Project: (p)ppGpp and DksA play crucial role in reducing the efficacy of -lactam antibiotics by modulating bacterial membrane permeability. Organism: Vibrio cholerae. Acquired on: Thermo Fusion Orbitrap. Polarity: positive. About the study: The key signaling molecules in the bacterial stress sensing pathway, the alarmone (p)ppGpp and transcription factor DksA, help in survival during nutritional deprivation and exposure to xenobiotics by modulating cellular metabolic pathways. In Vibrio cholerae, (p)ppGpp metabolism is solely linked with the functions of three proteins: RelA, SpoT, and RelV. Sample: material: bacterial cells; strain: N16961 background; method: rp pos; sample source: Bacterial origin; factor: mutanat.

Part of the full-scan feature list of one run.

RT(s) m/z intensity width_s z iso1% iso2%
31 132.1496 2.8e5 7 1 7 -
31 120.9808 1.2e5 5 - - -
31 285.1911 1.1e5 7 - - -
31 301.1687 7.0e4 7 - - -
33 72.0810 9.1e5 7 - - -
33 89.1075 7.5e5 7 - - -
33 119.0191 7.4e5 7 1 15 16
33 105.0035 6.2e5 7 1 15 -
33 84.9599 6.0e5 7 - - -
33 102.9705 5.3e5 7 - - -
33 86.9929 3.9e5 5 - - -
33 101.0085 2.8e5 5 - - -
33 116.9860 2.6e5 5 - - -
33 148.9758 2.4e5 5 - - -
33 132.9983 2.3e5 5 - - -
33 133.0347 1.9e5 5 - - -
33 103.1231 1.6e5 5 - - -
33 147.0139 1.3e5 5 - - -
33 130.9653 1.2e5 5 - - -
33 86.0966 1.1e5 5 - - -
33 134.9967 1.1e5 5 - - -
33 137.0296 6.0e4 5 - - -
33 162.9914 5.4e4 5 - - -
33 128.0194 5.2e4 5 - - -
34 147.1128 9.8e4 9 - - -
36 239.1982 1.3e6 9 1 14 -
36 297.2400 3.7e5 9 1 18 -
36 467.1020 2.9e5 9 1 27 21
36 283.2243 1.8e5 9 1 17 -
36 393.0832 1.6e5 9 - - -
36 155.0679 1.3e5 9 - - -
36 136.0733 1.1e5 7 - - -
36 309.2036 1.0e5 9 - - -
36 161.0937 8.4e4 7 - - -
36 305.0009 7.4e4 9 - - -
36 255.1567 6.6e4 11 - - -
36 141.0887 6.0e4 9 - - -
38 216.9227 1.9e6 5 - - -
38 255.1720 5.3e4 5 - - -
40 80.9480 1.4e6 5 - - -
40 175.1189 1.2e5 5 - - -
42 188.1758 3.6e5 7 - - -
42 203.0526 1.6e5 7 - - -
42 283.0190 8.6e4 12 - - -
42 238.0451 7.1e4 7 - - -
43 148.0605 6.2e6 7 1 5 -
43 130.0500 7.1e5 5 - - -
43 98.9843 3.0e5 9 - - -
43 102.0551 1.4e5 5 - - -
43 216.0632 1.2e5 7 - - -
43 84.0445 1.2e5 5 - - -
43 247.0578 8.9e4 5 - - -
43 253.0084 8.4e4 7 - - -
43 147.0765 6.4e4 7 - - -
43 104.0707 6.3e4 5 - - -
43 90.0551 6.2e4 7 - - -
47 117.1024 6.3e5 5 - - -
47 391.1824 4.7e5 5 1 16 -
47 100.0758 2.9e5 5 - - -
47 490.1767 1.8e5 7 - - -
47 196.0948 1.6e5 5 - - -
47 217.0819 1.6e5 5 - - -
47 608.0890 1.2e5 9 1 19 -
47 244.0792 1.1e5 7 - - -
47 226.1550 6.8e4 5 - - -
49 116.0707 1.9e6 7 - - -
49 365.1057 1.2e6 9 1 13 2
49 344.2658 1.2e6 7 1 17 -
49 324.0593 7.4e5 7 1 9 -
49 560.0790 3.5e5 7 1 15 -
49 235.0925 3.0e5 7 - - -
49 427.0953 2.4e5 5 - - -
49 172.6365 2.4e5 7 2 17 -
49 325.1129 2.3e5 7 - - -
49 360.1501 1.9e5 9 1 11 -
49 666.1754 1.5e5 5 - - -
49 707.2218 1.5e5 7 - - -
49 189.1234 1.4e5 7 - - -
49 527.1583 1.3e5 7 1 17 -
49 829.2820 1.3e5 5 1 36 -
49 667.2293 1.3e5 5 1 24 8
49 204.0866 1.1e5 9 - - -
49 70.0653 1.0e5 7 - - -
49 487.1658 9.7e4 5 1 15 -
49 649.2187 8.9e4 7 1 21 -
49 268.0849 8.6e4 5 - - -
49 203.1026 8.4e4 7 - - -
49 222.0972 8.3e4 9 - - -
49 261.0370 5.4e4 11 - - -
50 131.1180 3.7e6 7 1 7 -
50 114.0915 6.5e5 14 - - -
50 381.0794 7.8e4 9 1 12 -
50 247.1289 7.8e4 5 - - -
50 689.2112 5.9e4 9 1 31 -
50 245.1132 4.8e4 5 - - -
52 277.1031 5.1e4 19 - - -
56 157.0108 2.5e5 12 1 5 -
59 189.0734 1.5e5 14 1 6 -
63 79.0214 3.2e6 9 1 2 5
63 101.0034 4.1e5 11 1 2 5
63 231.6134 3.1e5 7 2 21 -
63 462.2195 2.6e5 7 1 19 -
63 157.0352 2.2e5 9 1 5 11
63 179.0171 5.4e4 9 - - -
63 245.1132 4.9e4 9 - - -
65 247.1289 8.4e4 9 1 12 -
65 196.1002 6.6e4 9 - - -
66 118.0864 1.8e6 9 1 6 -
66 72.0810 3.6e5 11 1 5 -
66 484.1168 7.2e4 9 1 13 -
66 242.5620 5.2e4 9 - - -
68 244.0929 3.8e5 16 1 9 -
68 136.0619 1.8e5 9 - - -
68 112.0507 1.3e5 14 - - -
68 487.1785 1.3e5 9 1 20 -
70 348.0706 9.0e5 16 1 11 2
70 152.0569 8.1e5 9 1 6 -
70 395.1423 2.8e5 7 1 15 -
70 325.0881 1.1e5 5 - - -
70 303.1062 6.8e4 5 - - -
70 370.0524 5.0e4 18 1 9 -
72 364.0653 2.6e5 11 1 12 -
72 174.0387 1.9e5 7 1 5 -
72 249.1081 1.1e5 14 - - -
72 396.1127 9.1e4 5 - - -
72 231.0976 5.6e4 18 - - -
72 441.1110 5.2e4 11 1 13 -
72 211.0689 5.2e4 11 - - -
73 113.0347 5.4e5 11 1 5 -
73 245.0632 1.8e5 9 1 10 -
75 198.0373 6.4e4 9 - - -
75 176.0554 5.9e4 11 - - -
77 308.0911 2.1e5 14 1 11 5
79 139.0503 1.3e5 14 1 6 -
81 150.0585 9.7e5 9 1 6 -
81 133.0319 1.4e5 9 - - -
81 104.0530 5.0e4 9 - - -
82 124.0394 5.5e6 9 1 6 -
95 245.0632 1.3e5 11 1 9 -
95 215.0163 1.2e5 12 1 5 -
98 216.1708 1.7e6 18 1 12 1
104 137.0459 1.5e6 11 1 6 -
104 295.0663 4.0e5 11 1 11 -
104 159.0278 2.6e5 12 1 5 -
104 273.0843 2.2e5 11 1 11 -
109 130.0500 1.2e5 14 1 6 -
123 248.0319 1.4e5 9 1 9 -
130 202.1802 9.9e4 16 1 12 -
135 221.1537 4.6e5 221 - - -
137 102.9704 7.7e4 165 - - -
148 267.0589 7.5e5 14 1 11 1
148 245.0770 6.6e5 14 1 10 1
148 113.0348 5.5e5 14 1 5 2
148 511.1284 2.7e5 12 1 18 4
148 489.1464 1.9e5 11 1 18 4
148 329.0293 8.6e4 16 1 11 -
150 182.0813 9.8e5 11 1 10 1
150 165.0546 9.5e4 11 1 12 -
150 136.0757 6.2e4 11 1 9 -
155 132.1020 1.7e6 9 1 8 -
155 86.0966 3.4e5 11 - - -
160 223.0637 1.9e5 188 - - -
162 373.0982 1.7e5 221 1 17 -
169 132.1020 4.0e6 9 1 6 -
169 86.0966 6.1e5 11 1 6 -
173 176.0376 8.0e4 12 1 8 4
176 259.0925 5.2e4 16 1 15 -
185 307.0833 2.0e5 25 2 23 -
185 613.1594 5.8e4 25 1 19 -
189 372.1000 2.0e5 221 - - -
190 153.1275 4.1e5 289 - - -
196 81.0700 1.5e5 509 1 9 -
197 445.1203 8.5e5 422 1 27 -
197 85.1013 5.4e4 184 - - -
203 371.1015 1.0e6 221 - - -
205 228.1707 5.2e4 11 - - -
210 152.0568 2.2e5 9 1 4 -
210 284.0990 2.2e5 9 1 12 -
219 239.1982 3.3e5 80 1 14 -
222 380.1123 1.2e5 7 - - -
222 180.1363 5.2e4 9 - - -
224 169.0472 1.8e5 7 - - -
224 129.0547 7.9e4 7 - - -
226 261.1445 1.9e5 7 1 10 -
226 526.6411 7.1e4 11 - - -
228 268.1042 7.0e6 7 1 11 -
228 136.0618 1.1e5 7 - - -
228 664.2310 6.6e4 7 - - -
229 194.1176 8.6e4 32 1 14 -
233 537.1693 8.4e6 5 1 21 4
233 559.1508 5.1e5 9 1 21 5
233 247.1289 3.6e5 5 1 9 -
233 270.0855 1.1e5 7 - - -
233 515.2096 1.0e5 5 - - -
233 575.1250 5.1e4 7 1 18 -
233 430.1570 5.0e4 7 - - -
235 284.0991 1.4e7 9 1 11 1
235 269.0882 7.5e6 7 1 11 1
235 137.0459 6.7e6 7 1 6 -
235 552.1800 4.1e6 5 1 21 -
